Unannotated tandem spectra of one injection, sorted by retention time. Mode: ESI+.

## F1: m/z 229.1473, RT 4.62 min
81.071:427 91.056:193 105.071:230 119.087:223 123.119:196 147.119:718 157.104:177 165.130:316 175.114:189 229.147:999

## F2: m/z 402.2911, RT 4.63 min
81.071:271 253.199:836 271.209:634 277.199:332 289.220:821 295.210:385 307.230:444 313.221:939 331.231:999 349.242:454

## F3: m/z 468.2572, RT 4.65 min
211.126:162 212.133:135 225.142:147 269.132:80 270.140:101 271.148:115 285.164:464 343.169:237 344.178:999 468.256:627

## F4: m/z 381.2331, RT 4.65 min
85.066:261 95.087:270 199.115:187 243.141:178 281.194:999 299.205:264 309.189:202 317.216:164 327.199:374 345.210:444

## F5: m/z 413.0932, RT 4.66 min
97.030:389 107.051:999 125.025:955 153.020:313 165.021:314 243.069:174 271.063:414 277.038:226 395.080:179 413.092:835

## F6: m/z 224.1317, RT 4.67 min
58.066:162 60.082:91 73.066:147 79.055:266 91.055:191 93.071:794 119.051:88 121.067:266 165.057:450 224.131:999

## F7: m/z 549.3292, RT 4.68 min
95.087:172 105.071:145 126.024:986 145.103:166 159.119:190 335.241:290 460.258:215 478.269:577 496.280:999 514.288:152

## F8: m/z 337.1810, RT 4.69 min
96.082:43 124.078:217 136.078:503 164.073:999 182.084:939

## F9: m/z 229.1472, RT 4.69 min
81.071:439 91.056:177 105.071:204 119.087:202 123.119:201 147.119:632 165.130:324 175.114:194 212.168:173 229.147:999

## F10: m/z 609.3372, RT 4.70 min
211.126:145 299.143:171 301.158:128 343.172:196 344.176:194 359.164:137 466.241:999 467.248:172 468.256:195 591.326:854

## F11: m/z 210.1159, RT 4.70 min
95.087:85 96.082:83 110.062:63 123.082:88 124.078:999 164.109:164 165.093:69 167.097:52 192.105:96 210.115:385

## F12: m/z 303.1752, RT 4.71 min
96.082:44 120.083:109 121.090:65 124.078:341 137.062:52 138.094:87 180.105:999 257.131:93 303.173:106

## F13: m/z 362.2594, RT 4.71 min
55.055:409 67.055:630 79.055:615 81.071:999 93.071:577 107.087:416 137.098:815 147.119:431 291.199:845 309.210:960

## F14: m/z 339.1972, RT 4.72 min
55.055:59 83.087:57 126.093:42 136.078:559 164.073:999 182.084:679

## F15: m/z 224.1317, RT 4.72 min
58.066:164 60.082:89 73.066:82 79.055:248 91.056:213 93.071:653 119.051:74 121.067:219 165.057:343 224.131:999

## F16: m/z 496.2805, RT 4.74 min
81.071:118 93.071:122 105.072:112 126.024:999 159.119:108 335.243:124 353.251:152 460.257:157 478.270:170 496.274:129

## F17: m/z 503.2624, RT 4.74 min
107.051:203 138.093:249 154.088:73 254.121:57 260.130:46 272.132:999 366.175:200 503.267:86

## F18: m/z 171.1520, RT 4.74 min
55.055:276 72.045:999 83.087:270 89.072:942 93.071:59 107.087:52 111.082:73 125.098:69 148.979:75 171.152:898

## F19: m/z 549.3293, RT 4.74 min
81.071:104 95.087:120 126.024:999 145.103:106 159.119:128 335.242:157 353.252:132 460.258:193 478.269:476 496.280:784

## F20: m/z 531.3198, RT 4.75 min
81.071:159 126.024:999 157.104:130 159.119:142 335.242:168 353.253:161 460.257:217 478.268:417 496.280:355 514.291:145

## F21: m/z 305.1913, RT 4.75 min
95.087:80 108.082:69 120.082:106 121.090:83 124.077:74 138.094:140 166.089:114 180.105:999 287.143:55 305.190:79

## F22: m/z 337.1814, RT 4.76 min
124.078:223 136.078:478 164.073:999 182.084:823

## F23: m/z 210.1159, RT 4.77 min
95.087:75 96.082:89 110.062:46 123.082:89 124.078:999 138.093:48 164.109:157 165.094:55 192.104:98 210.116:366

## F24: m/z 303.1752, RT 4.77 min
96.082:53 120.082:97 121.090:55 124.078:296 137.062:79 138.093:82 180.104:999 257.130:41 303.175:106

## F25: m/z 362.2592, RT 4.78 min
67.055:642 69.071:464 79.055:572 81.071:902 93.071:393 95.087:455 97.066:420 137.098:709 291.199:999 309.210:945

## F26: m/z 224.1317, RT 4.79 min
58.066:137 60.082:64 79.055:200 91.056:205 93.071:673 113.966:48 119.051:80 121.067:234 165.057:352 224.131:999

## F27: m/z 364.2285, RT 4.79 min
106.067:98 134.062:85 148.078:999 166.089:893 176.074:57 194.084:389 273.163:187 291.174:85 301.159:393 319.170:545

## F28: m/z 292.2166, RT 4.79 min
69.071:205 71.050:665 87.045:384 95.087:236 99.046:999 115.041:199 117.056:527 123.082:244 221.157:410 239.167:362

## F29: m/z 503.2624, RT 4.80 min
107.051:280 138.093:265 154.089:72 212.110:45 254.121:61 260.132:81 272.132:999 366.175:292 397.218:45 503.264:110

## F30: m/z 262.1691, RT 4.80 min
67.055:142 83.050:166 111.046:487 111.082:131 153.130:170 163.114:319 181.125:328 191.109:371 209.120:264 227.131:999

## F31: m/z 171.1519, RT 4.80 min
55.055:296 72.045:972 83.087:256 89.072:899 93.071:57 107.087:51 111.082:86 125.098:62 148.980:90 171.152:999

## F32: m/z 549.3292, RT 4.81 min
105.071:123 126.024:999 157.103:121 159.119:122 335.241:226 353.252:129 460.258:216 478.269:583 496.280:611 514.290:160

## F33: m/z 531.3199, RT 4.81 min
95.087:166 107.087:142 126.024:999 145.103:144 208.068:204 335.241:413 460.259:342 478.269:511 496.283:196 514.290:235

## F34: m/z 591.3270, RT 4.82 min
136.078:185 164.074:104 211.126:174 225.141:123 271.147:108 285.164:337 343.169:769 344.178:999 467.248:155 591.326:881

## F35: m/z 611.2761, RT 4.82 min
126.024:999 208.067:252 235.150:183 317.231:229 335.241:554 460.258:549 478.269:997 496.280:290 514.291:688 531.317:247

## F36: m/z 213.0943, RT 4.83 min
65.040:56 91.056:672 107.051:177 119.051:999 137.062:107 165.072:58 167.088:92 185.099:73 195.084:73 213.094:546

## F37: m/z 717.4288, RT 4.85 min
70.066:999 72.082:375 86.098:770 120.083:764 185.168:368 213.163:255 229.158:785 277.122:157 360.233:126 489.278:223

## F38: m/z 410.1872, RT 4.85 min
91.056:67 107.051:999 119.051:199 213.094:489

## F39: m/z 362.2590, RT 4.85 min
67.055:569 69.071:431 79.055:523 81.071:845 93.071:450 95.087:483 97.066:519 137.098:652 291.201:999 309.211:547

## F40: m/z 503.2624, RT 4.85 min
107.051:320 138.093:346 154.089:89 254.121:82 260.132:74 272.132:999 366.175:304 503.258:104

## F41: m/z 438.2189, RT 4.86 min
107.051:999 119.051:192 213.094:773 280.106:43 296.101:41

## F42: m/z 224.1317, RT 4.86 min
58.066:113 60.082:69 79.055:195 91.056:179 93.071:764 119.051:90 121.066:231 165.057:334 200.975:43 224.131:999

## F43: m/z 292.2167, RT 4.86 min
67.055:239 71.050:661 87.045:412 95.087:254 99.045:999 115.041:287 117.056:606 123.082:279 221.157:485 239.167:303

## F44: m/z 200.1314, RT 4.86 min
55.055:204 55.935:140 69.034:45 83.087:373 126.093:999 128.953:228 135.947:64 146.963:122 158.963:52 200.131:420

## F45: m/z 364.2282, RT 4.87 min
106.067:85 124.077:54 148.078:999 166.089:756 176.073:74 194.084:423 273.163:175 291.173:69 301.159:367 319.169:504

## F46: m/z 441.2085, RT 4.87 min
89.040:47 117.035:192 145.030:528 149.062:69 177.057:999 265.158:323

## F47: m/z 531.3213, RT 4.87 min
95.087:172 126.024:999 157.103:164 159.119:163 208.067:214 335.241:343 460.258:452 478.269:611 496.281:245 514.290:237

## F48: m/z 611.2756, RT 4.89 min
126.024:957 208.067:244 235.151:197 317.231:195 335.241:610 460.257:535 478.269:999 496.281:314 514.290:771 531.316:211

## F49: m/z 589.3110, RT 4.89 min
136.078:148 164.073:166 180.104:45 211.125:75 225.141:59 283.148:52 343.170:999 464.225:43 589.310:392

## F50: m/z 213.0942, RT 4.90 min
88.077:75 91.056:579 107.051:193 119.051:999 137.062:93 157.067:74 167.088:81 185.098:73 195.083:100 213.094:520

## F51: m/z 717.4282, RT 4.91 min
70.066:999 72.082:286 86.098:676 120.082:685 185.168:408 213.162:270 229.158:762 277.122:155 360.234:108 489.278:238

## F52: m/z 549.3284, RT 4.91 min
105.071:142 119.087:124 126.024:999 159.119:127 335.241:219 353.252:162 460.256:325 478.268:659 496.279:568 514.290:159

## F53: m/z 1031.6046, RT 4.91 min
105.071:118 119.087:106 126.024:999 147.119:119 159.119:161 161.135:118 337.257:149 462.273:351 480.284:788 498.295:124

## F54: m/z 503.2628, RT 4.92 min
94.067:41 107.051:288 120.082:42 138.093:315 154.088:71 254.120:65 260.132:76 272.132:999 366.175:267 503.256:89

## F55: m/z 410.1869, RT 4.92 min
79.055:52 91.056:72 107.051:999 119.051:186 213.094:496

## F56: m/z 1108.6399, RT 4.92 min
136.078:57 164.073:102 211.125:62 212.134:55 225.142:69 271.147:95 285.163:287 343.170:569 344.177:999 593.341:859

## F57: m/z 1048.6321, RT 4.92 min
105.071:92 126.024:999 147.119:122 159.119:144 161.134:132 199.151:86 337.257:159 462.273:305 480.284:871 498.296:149

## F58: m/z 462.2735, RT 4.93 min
81.071:210 105.071:329 126.024:999 133.103:201 159.119:298 161.135:262 199.151:244 319.247:209 337.257:394 462.273:859

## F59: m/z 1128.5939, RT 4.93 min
126.024:999 159.119:226 209.135:349 227.147:263 319.246:275 337.256:480 462.273:828 480.285:527 498.295:558 516.308:253

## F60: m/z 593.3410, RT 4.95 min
136.078:120 164.073:125 211.126:136 225.141:114 285.163:342 343.170:568 344.177:999 468.255:139 469.263:90 593.341:827

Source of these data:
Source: Mus musculus
MS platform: Q Exactive
Project: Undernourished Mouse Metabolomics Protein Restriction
